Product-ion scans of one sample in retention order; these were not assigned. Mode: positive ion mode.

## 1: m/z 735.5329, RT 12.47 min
108.0870	69
117.0906	74
137.1055	74
157.1230	46
175.1328	100
199.1457	51
233.1719	43
717.5327	41
732.4482	45
733.9628	50

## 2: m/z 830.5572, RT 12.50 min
117.0922	11
283.0108	8
342.7084	6
421.2939	7
526.0349	6
530.3572	7
566.5552	7
567.5652	7
574.5225	6
830.5609	100

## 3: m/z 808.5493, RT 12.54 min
117.0892	6
175.1356	6
186.1183	6
233.1724	11
470.2791	7
506.3492	5
550.5298	6
552.5275	6
806.5931	7
808.5520	100

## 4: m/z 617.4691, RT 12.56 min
335.2181	41
337.2317	25
338.2300	25
339.2505	37
455.9867	23
475.9890	25
477.9829	40
540.0080	65
615.4560	44
617.4715	100

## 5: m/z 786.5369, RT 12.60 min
136.1229	6
161.1275	6
175.1304	12
184.0746	10
357.2749	8
367.2728	5
524.5000	6
784.4744	7
784.5877	6
786.5350	100

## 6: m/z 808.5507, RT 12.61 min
133.0866	6
155.0993	5
207.7924	6
233.1730	7
365.2199	7
389.2484	7
552.5281	12
555.6350	5
805.4870	5
808.5464	100

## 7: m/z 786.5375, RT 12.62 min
157.1228	3
175.1312	3
184.0737	5
185.0717	3
339.2610	2
505.3211	3
605.5490	3
732.1625	2
783.5220	2
786.5363	100

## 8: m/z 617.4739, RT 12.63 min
335.2170	14
393.9678	26
413.9784	22
415.9779	20
455.9850	27
477.9819	41
540.0031	100
558.0145	35
615.4596	38
617.4738	91

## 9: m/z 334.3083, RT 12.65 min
98.0631	19
109.0669	17
109.1037	20
110.0583	11
121.1021	32
126.0977	12
128.1105	13
177.0516	12
332.2933	12
334.3077	100

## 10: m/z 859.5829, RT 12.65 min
166.1323	6
175.1313	8
215.1417	6
264.2821	7
470.3047	5
533.3312	6
651.4226	6
692.7970	5
701.5147	6
859.5807	100

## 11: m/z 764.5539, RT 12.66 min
117.0919	27
126.0226	32
184.0695	35
233.1756	24
341.2812	43
357.2771	70
466.2974	100
723.4751	26
748.7280	24
761.5626	23

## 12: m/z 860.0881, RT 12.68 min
166.1324	8
186.1237	9
233.1760	16
277.2116	8
436.7641	8
447.2911	12
800.5395	7
852.5723	9
856.5302	10
860.0893	100

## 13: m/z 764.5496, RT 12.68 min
108.0834	66
157.1234	35
166.1254	44
175.1303	56
233.1722	51
323.2732	32
341.2835	34
357.2739	63
466.2960	100
761.4839	32

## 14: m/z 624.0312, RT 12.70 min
393.9699	2
455.9852	3
475.9902	3
477.9898	5
540.0037	12
541.0063	2
558.0149	4
622.0287	100
624.0315	3

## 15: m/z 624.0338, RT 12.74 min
393.9695	3
415.9716	2
455.9847	3
475.9941	3
477.9869	4
540.0041	14
558.0164	4
622.0284	100
624.0325	3

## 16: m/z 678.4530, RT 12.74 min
117.0897	26
149.0935	14
186.1237	17
264.2724	24
357.2762	20
489.4758	15
507.4940	14
508.5116	16
654.0973	15
678.4468	100

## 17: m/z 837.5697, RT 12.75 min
108.0840	4
115.0722	5
117.0895	5
175.1331	5
186.1224	5
287.1348	4
737.4916	6
834.5200	5
834.8929	12
837.5694	100

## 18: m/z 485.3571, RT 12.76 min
95.0846	4
167.0083	4
271.1416	3
313.1557	3
350.8429	3
424.3672	3
472.1672	3
482.3781	4
483.3781	15
485.3557	100

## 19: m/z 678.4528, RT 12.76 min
133.0860	16
161.1308	15
264.2704	21
357.2822	25
358.2739	16
405.3582	18
488.4824	18
508.5094	18
523.2947	17
678.4490	100

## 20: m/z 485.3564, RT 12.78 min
145.9367	8
171.9307	7
177.0859	7
247.0859	9
273.0785	7
281.0820	7
326.7285	8
483.3255	15
483.3742	45
485.3549	100

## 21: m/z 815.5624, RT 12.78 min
108.0840	6
115.0746	5
117.0963	5
133.0865	5
157.1187	4
184.0745	8
188.1028	5
552.5311	9
553.5387	6
815.5567	100

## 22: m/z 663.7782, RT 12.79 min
117.0901	11
168.1057	10
189.1621	11
223.1474	10
405.3499	14
449.2549	10
495.5024	12
622.0221	11
643.4871	9
663.7699	100

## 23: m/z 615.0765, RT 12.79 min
108.0848	15
125.0764	9
233.1733	10
235.0969	12
237.2162	11
428.2750	9
505.3288	21
533.3542	10
613.4244	10
615.0704	100

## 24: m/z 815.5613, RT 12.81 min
117.0909	11
137.1050	7
175.1338	5
184.0691	6
389.2396	3
552.5300	7
553.5414	5
621.4149	6
813.5583	4
815.5582	100

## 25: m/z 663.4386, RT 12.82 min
157.1208	11
382.1866	9
389.2505	10
404.2357	9
494.4965	11
506.3365	9
526.8293	9
622.0331	15
655.6808	10
663.4374	100

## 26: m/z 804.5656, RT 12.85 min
117.0914	42
157.1047	73
175.1320	83
389.2486	88
447.2891	80
505.3365	100
563.3722	76
621.4088	54
679.4629	69
737.5018	54

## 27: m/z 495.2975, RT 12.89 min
95.0846	11
149.0911	9
155.0118	11
155.0313	8
160.0741	13
164.9903	9
294.0782	9
346.2950	9
353.3300	9
495.2968	100

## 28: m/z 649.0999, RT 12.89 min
365.1324	9
381.2327	10
389.2545	13
438.2877	10
505.3347	10
646.1713	14
646.6616	11
647.4821	11
647.5224	13
649.0964	100

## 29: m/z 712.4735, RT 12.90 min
189.1278	12
215.1760	10
280.1918	13
355.2592	10
414.2965	19
566.3303	11
579.0225	14
579.3461	11
710.4656	12
712.4714	100

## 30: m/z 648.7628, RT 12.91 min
137.1068	10
234.1854	7
313.2747	7
357.2744	8
391.2363	7
434.2719	7
435.2485	10
505.3268	8
646.1616	10
648.7622	100

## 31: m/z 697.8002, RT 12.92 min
117.0906	12
131.0692	10
264.2672	13
282.2760	11
321.2365	12
323.2573	21
537.5588	11
694.5063	25
695.5172	59
697.7961	100

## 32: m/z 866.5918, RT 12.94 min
175.1321	5
215.1559	5
222.8917	4
237.1642	5
277.2148	4
389.2337	4
433.2773	4
679.4547	4
698.5443	4
866.5898	100

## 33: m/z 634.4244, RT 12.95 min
195.1202	5
273.1836	6
290.0675	6
379.2765	5
467.3852	10
495.3780	6
496.3796	8
619.4043	7
631.3975	6
634.4207	100

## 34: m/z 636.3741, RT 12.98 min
151.0864	19
276.0527	12
290.0657	22
291.0665	12
467.3833	22
495.3740	28
634.0881	67
634.4200	66
634.7551	38
636.3737	100

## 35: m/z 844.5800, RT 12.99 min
108.0861	3
117.0932	4
175.1321	6
233.1730	3
273.1846	3
563.3717	3
679.4568	3
738.4940	4
836.0735	3
844.5765	100

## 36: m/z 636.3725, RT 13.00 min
108.0853	14
150.0744	16
291.1826	12
377.2751	12
495.3768	21
633.4119	15
634.0869	65
634.4209	100
634.7556	56
636.3674	64

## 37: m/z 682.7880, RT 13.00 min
109.1033	10
117.0929	9
203.1834	7
321.2394	9
508.5103	19
509.5201	9
545.3652	10
680.4428	9
680.7753	9
682.7846	100

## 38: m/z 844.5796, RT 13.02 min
99.0835	3
117.0906	5
186.1183	3
215.1400	4
215.1643	2
233.1712	2
564.3876	2
621.4200	2
622.4169	2
844.5762	100

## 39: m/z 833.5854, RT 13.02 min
117.0920	39
175.1331	77
186.1222	52
233.1737	45
389.2490	40
447.2940	100
505.3250	56
563.3748	68
621.4125	78
737.5039	39

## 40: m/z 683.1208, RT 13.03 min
117.0895	10
137.1091	9
175.1307	9
241.1964	9
265.2723	12
273.2168	8
508.5029	14
509.5050	10
664.4348	10
683.1222	100

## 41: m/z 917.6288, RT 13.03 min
117.0912	6
159.1380	6
233.1745	5
257.2492	6
593.4079	6
622.4431	5
769.5354	5
890.9174	5
915.6533	7
917.6233	100

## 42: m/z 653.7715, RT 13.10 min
117.0899	14
175.1306	15
195.1470	10
261.1758	9
299.2544	9
358.2741	13
463.2875	10
487.3144	11
563.3652	13
653.7679	100

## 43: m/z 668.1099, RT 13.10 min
108.0861	8
115.0760	6
117.0893	7
157.1159	7
309.2513	7
486.2562	7
497.8292	7
561.3731	7
622.0290	10
668.1091	100

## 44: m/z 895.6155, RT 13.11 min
175.1319	8
563.3842	7
589.4226	6
595.1962	5
738.5147	6
892.2590	9
892.6358	6
892.9341	7
893.6806	7
895.6136	100

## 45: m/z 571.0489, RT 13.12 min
137.0975	24
170.1048	14
187.1515	15
241.1887	14
337.2407	15
430.3232	16
505.3354	16
554.5144	16
569.4215	22
571.0470	100

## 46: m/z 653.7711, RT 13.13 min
108.0828	7
165.1002	7
186.1251	7
263.2270	7
275.1885	6
299.2592	10
300.2578	8
357.2768	17
447.2865	7
653.7695	100

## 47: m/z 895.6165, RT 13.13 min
108.0846	5
157.1273	4
175.1283	5
233.1746	6
447.2868	4
621.4321	4
892.5719	5
893.0799	4
893.5922	4
895.6124	100

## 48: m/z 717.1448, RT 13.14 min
117.0925	11
155.0100	9
306.2777	9
308.2917	9
357.2856	10
416.3042	10
417.3221	9
575.5015	23
576.5056	19
717.1428	100

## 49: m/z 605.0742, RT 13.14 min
186.1237	8
233.1766	13
417.2595	7
543.3284	7
602.4063	7
603.4024	8
603.4537	9
603.4918	10
603.5449	7
605.0712	100

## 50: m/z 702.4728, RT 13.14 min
175.1359	9
184.0704	10
194.9977	7
250.1770	6
437.2758	8
505.3278	8
669.3840	7
699.5409	9
700.5266	7
702.4683	100

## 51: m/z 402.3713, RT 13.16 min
107.0843	15
115.9647	12
135.1178	18
137.0662	14
149.1319	19
161.1308	17
175.1460	16
234.1794	13
369.3507	24
402.3694	100

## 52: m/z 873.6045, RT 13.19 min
108.0841	3
133.0867	3
175.1333	4
186.1156	4
233.1723	4
273.1821	3
505.3267	6
621.4236	4
871.5760	3
873.6010	100

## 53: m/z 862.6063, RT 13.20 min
175.1333	87
186.1236	61
233.1741	62
389.2466	60
447.2929	84
505.3309	100
563.3776	73
621.4163	82
679.4604	59
737.4937	62

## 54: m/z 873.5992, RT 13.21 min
115.0789	2
117.0945	4
175.1319	3
233.1802	3
331.2094	4
389.2514	2
447.2848	2
679.4517	5
846.5399	3
873.6013	100

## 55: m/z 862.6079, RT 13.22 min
117.0914	60
157.1052	41
186.1228	62
233.1755	56
389.2487	81
447.2906	97
505.3332	100
563.3726	50
679.4566	79
737.5023	51

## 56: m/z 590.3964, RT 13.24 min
203.0974	4
232.1099	4
389.2483	5
448.2885	4
505.3127	5
505.3418	4
561.3418	5
588.0566	6
588.3907	7
590.3962	100

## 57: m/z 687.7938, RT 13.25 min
117.0915	10
133.0866	7
158.0928	9
371.2423	6
390.2595	6
447.2936	12
563.3798	8
655.4651	9
685.9434	8
687.7916	100

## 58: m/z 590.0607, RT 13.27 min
97.0716	4
157.1208	5
233.1724	6
261.1517	5
331.2000	5
352.2609	7
366.2627	4
371.2368	5
498.2796	5
590.0635	100

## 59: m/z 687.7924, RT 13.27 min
117.0923	10
352.2161	7
389.2384	8
468.2896	7
507.3252	7
523.2587	6
588.7897	5
665.4142	8
685.9366	6
687.7914	100

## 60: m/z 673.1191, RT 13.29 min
157.1026	6
215.1775	8
261.1790	9
263.2351	8
311.2730	8
339.2686	7
355.2617	13
357.2815	30
621.4377	7
673.1168	100

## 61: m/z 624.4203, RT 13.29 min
393.9713	2
413.9755	2
455.9862	3
475.9944	3
477.9861	6
540.0051	11
558.0173	5
622.0280	100
624.4194	5

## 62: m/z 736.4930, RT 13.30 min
117.0928	7
177.1206	6
233.1721	7
245.1440	7
414.2961	6
577.3702	6
701.4836	6
733.5081	7
734.5281	16
736.4895	100

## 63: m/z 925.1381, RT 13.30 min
115.0774	6
117.1016	4
157.0985	4
157.1217	6
175.1358	7
337.2759	4
795.5360	5
845.0927	4
921.7849	4
925.1359	100

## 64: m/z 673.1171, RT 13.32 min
215.1790	8
233.1772	5
249.1569	6
273.1722	6
355.2620	19
357.2791	24
380.2437	6
409.2572	7
670.4665	6
673.1150	100

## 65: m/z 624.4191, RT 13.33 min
331.9537	3
393.9696	3
415.9730	3
455.9860	3
475.9920	4
477.9888	6
540.0055	13
558.0137	6
622.0290	100
624.4158	4

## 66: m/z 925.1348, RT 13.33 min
117.0901	6
175.1310	4
207.1016	4
244.1572	4
737.4854	4
770.8687	5
782.5051	6
921.9790	5
923.6260	4
925.1373	100

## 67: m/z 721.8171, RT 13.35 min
117.0894	9
157.1260	6
299.2499	6
377.2174	6
435.2556	10
461.2886	8
493.5507	6
563.3480	6
719.4916	7
721.8156	100

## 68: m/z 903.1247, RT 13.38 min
117.0921	2
186.1227	3
233.1728	3
447.2843	3
505.3390	3
679.4517	3
736.5254	2
737.4974	3
899.6017	3
903.1205	100

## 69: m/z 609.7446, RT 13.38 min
175.0947	4
331.2000	4
342.2183	5
371.2298	4
380.2423	4
447.2938	6
525.8382	4
563.3764	5
607.2882	4
609.7435	100

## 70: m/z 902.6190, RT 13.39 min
117.0908	3
175.1307	3
233.1792	3
563.3688	3
564.3654	3
621.3994	2
737.4965	3
795.5472	3
899.6041	3
902.6202	100

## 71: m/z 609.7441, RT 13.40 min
117.0900	4
175.1264	4
380.2595	4
389.2436	6
390.2461	4
437.2799	4
447.2874	4
505.3317	4
563.3693	4
609.7432	100

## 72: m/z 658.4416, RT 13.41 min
106.0494	8
145.0607	17
251.2346	16
281.2659	11
308.2576	18
309.2607	12
395.2835	9
413.3035	7
656.6700	9
658.4407	100

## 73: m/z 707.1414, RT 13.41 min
144.0735	5
175.1308	5
333.1900	5
419.2457	5
526.3316	6
563.5102	6
669.4930	6
704.4518	5
705.5034	5
707.1396	100

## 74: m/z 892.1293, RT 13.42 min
117.0899	70
157.1216	68
175.1331	100
186.1231	84
389.2477	73
447.2895	85
505.3314	65
679.4579	81
737.4967	67
853.5959	69

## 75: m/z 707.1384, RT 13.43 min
101.0616	14
117.0915	21
133.0820	26
172.1160	14
175.1275	14
184.0713	18
389.2570	21
463.3045	16
551.3297	15
707.1374	100

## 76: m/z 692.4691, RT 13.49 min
117.0936	16
137.1067	15
175.1345	19
233.1744	24
391.2354	12
399.3437	13
467.3025	14
689.4790	14
690.5330	21
692.4589	100

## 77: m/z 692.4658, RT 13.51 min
115.0729	6
157.1165	6
387.2350	6
414.2966	7
480.0092	6
503.3165	6
623.4156	7
689.4721	6
689.9711	6
692.4604	100

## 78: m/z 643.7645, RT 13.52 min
175.1344	7
237.2251	6
338.3151	7
351.2231	7
367.2726	6
409.2850	6
447.2857	9
489.3088	6
641.4645	6
643.7616	100

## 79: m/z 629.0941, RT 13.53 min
108.0891	7
117.0918	9
175.1320	8
186.1220	7
233.1680	11
342.2267	7
375.2293	8
389.2505	15
438.2795	7
629.0921	100

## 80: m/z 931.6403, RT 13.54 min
175.1304	5
389.2527	5
505.3383	4
621.4048	4
643.7698	4
646.6411	4
680.4454	5
737.5054	4
925.2073	4
931.6396	100

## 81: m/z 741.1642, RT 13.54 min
117.0880	10
175.1315	9
306.2807	11
313.1997	8
387.2325	9
396.2369	8
576.3669	8
623.4150	8
738.4749	9
741.1619	100

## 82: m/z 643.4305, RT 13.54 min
294.2412	14
338.3134	10
373.2390	12
409.2529	11
447.2957	11
467.8005	12
496.3188	11
505.3166	10
640.5139	10
643.4279	100

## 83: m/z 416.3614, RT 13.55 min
107.0483	5
138.0688	4
150.0674	23
151.0753	100
152.0806	10
177.0897	11
178.0913	4
191.1056	35
205.1205	5
416.3609	27

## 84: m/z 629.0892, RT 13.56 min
157.1166	5
233.1754	6
313.1952	5
331.2091	6
375.2357	5
389.2487	6
409.2672	5
447.2904	7
563.3746	5
629.0900	100

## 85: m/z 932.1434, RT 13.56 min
175.1338	8
215.1583	3
275.7654	3
447.2974	3
621.4088	4
737.4980	3
738.5035	3
795.5334	4
853.5761	3
932.1422	100

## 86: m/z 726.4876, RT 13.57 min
115.0787	8
117.0876	11
175.1344	8
177.1174	7
380.7587	8
505.3372	8
561.3372	8
563.3608	7
679.4792	7
726.4873	100

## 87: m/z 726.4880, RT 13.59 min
117.0901	5
175.1345	5
313.2051	5
391.2061	4
438.3057	5
497.3117	5
505.3243	4
556.3624	5
621.7088	5
726.4904	100

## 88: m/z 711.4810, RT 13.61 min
108.0833	8
157.1008	6
175.1327	9
331.1647	7
335.2225	6
447.3067	8
467.2944	7
496.3250	8
621.4256	6
711.4756	100

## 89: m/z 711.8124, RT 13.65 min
175.1321	10
446.7862	6
447.2831	7
463.2916	7
474.3011	7
621.4161	7
661.4335	8
695.4519	7
709.1626	6
711.8118	100

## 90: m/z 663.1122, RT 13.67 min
189.1608	9
253.1880	7
389.2458	8
405.3445	8
433.2744	12
593.3870	10
660.1838	9
660.4435	9
661.4612	13
663.1121	100

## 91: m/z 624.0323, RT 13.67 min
393.9682	3
455.9865	2
475.9934	3
477.9891	5
540.0055	12
558.0158	4
622.0284	100
624.0311	3

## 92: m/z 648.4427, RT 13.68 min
175.1313	17
255.1635	6
331.2039	11
505.3306	9
563.3685	9
621.4048	7
622.4307	7
645.4241	7
646.4482	6
648.4360	100

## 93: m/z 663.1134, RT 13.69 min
150.1379	6
157.1206	6
177.1159	7
223.1683	6
265.2528	10
359.2932	12
360.2920	7
405.3553	7
660.1791	7
663.1118	100

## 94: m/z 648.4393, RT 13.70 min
115.0722	5
233.1740	4
371.2334	4
389.2554	5
409.2667	5
433.2780	6
505.3347	7
563.3670	6
621.4187	7
648.4390	100

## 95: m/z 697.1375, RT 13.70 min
186.1292	7
197.1092	5
324.2761	5
361.2156	5
387.2242	5
409.2605	7
416.3106	6
489.3198	5
677.4563	8
697.1332	100

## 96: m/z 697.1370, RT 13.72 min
158.0903	5
299.2606	5
323.2679	6
341.2832	6
347.1994	6
416.3157	15
417.3173	11
679.4559	5
681.5992	5
697.1354	100

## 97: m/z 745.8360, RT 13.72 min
115.0757	8
195.1414	5
347.2141	6
505.3241	5
592.3784	5
686.2648	5
743.9941	8
744.2009	5
744.2348	10
745.8412	100

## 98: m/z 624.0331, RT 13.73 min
393.9690	2
455.9863	2
475.9943	3
477.9886	6
540.0057	13
558.0153	4
622.0283	100
624.0303	3

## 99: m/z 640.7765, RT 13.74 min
331.2100	69
351.2227	62
380.2417	87
380.7525	58
409.2643	100
438.7833	69
447.2877	93
467.3131	73
496.3303	80
525.3530	83

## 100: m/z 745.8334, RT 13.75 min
186.1217	7
257.1949	6
555.3739	5
580.9878	5
620.9052	5
621.4188	7
641.9155	6
743.7288	6
744.2670	9
745.8367	100

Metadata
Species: Homo sapiens
Acquired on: maXis
Study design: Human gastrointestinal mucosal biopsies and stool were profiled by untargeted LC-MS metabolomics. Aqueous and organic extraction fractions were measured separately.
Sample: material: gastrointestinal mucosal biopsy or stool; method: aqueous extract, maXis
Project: Human dataset
